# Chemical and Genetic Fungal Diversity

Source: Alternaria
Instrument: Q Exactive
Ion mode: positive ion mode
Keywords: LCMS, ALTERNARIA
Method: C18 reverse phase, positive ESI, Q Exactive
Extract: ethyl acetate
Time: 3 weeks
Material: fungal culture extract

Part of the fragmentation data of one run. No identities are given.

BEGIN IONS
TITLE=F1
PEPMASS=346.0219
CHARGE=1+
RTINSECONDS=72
81.0697 24
102.0912 254
123.1166 54
346.0216 999
END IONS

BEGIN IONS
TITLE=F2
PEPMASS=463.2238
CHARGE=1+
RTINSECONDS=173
205.0804 217
237.1065 123
249.1065 999
250.1093 56
463.2240 225
END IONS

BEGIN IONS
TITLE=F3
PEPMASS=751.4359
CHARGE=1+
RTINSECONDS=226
247.1663 219
387.2131 999
388.2166 144
END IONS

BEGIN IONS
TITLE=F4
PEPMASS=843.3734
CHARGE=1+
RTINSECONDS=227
415.1728 120
433.1825 999
434.1861 127
END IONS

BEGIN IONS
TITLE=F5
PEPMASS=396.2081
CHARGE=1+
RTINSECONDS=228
95.0854 673
107.0853 540
111.0439 579
121.1009 519
123.0438 780
125.0959 569
133.1009 474
145.1010 507
151.1114 722
153.0545 980
177.1273 533
178.1305 541
189.0909 485
207.1379 907
331.1805 929
359.1814 999
360.1857 466
377.1928 585
END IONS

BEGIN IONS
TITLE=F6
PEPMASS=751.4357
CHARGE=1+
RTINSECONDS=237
247.1662 237
248.1697 22
387.2129 999
388.2164 139
END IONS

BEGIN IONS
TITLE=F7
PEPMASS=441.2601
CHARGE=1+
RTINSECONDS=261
69.0698 60
81.0698 72
93.0697 67
95.0854 90
107.0853 95
111.0439 89
121.1009 80
133.1010 70
147.1164 75
159.1163 59
211.0865 131
265.1328 103
266.1365 81
383.2574 56
400.2839 110
401.1917 68
423.2424 66
441.2589 999
END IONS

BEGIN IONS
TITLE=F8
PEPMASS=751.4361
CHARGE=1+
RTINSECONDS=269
247.1663 254
248.1698 23
387.2132 999
388.2167 140
END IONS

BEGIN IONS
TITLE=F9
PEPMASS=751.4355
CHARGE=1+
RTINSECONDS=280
247.1662 168
387.2129 999
388.2164 142
END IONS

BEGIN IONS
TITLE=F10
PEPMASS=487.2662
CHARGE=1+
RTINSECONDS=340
69.0698 71
71.0490 40
81.0697 67
83.0853 54
95.0853 62
97.1011 45
107.0854 58
109.0644 32
109.1009 42
119.0854 32
121.1010 33
123.1167 44
135.1166 37
139.0386 32
349.0697 64
457.2554 67
469.2578 56
487.2672 999
END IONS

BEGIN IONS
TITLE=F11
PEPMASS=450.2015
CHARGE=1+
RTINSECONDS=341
409.1739 999
410.1773 121
450.2007 29
END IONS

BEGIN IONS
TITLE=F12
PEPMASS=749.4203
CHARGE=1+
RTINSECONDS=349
335.2184 31
437.1922 999
438.1957 162
END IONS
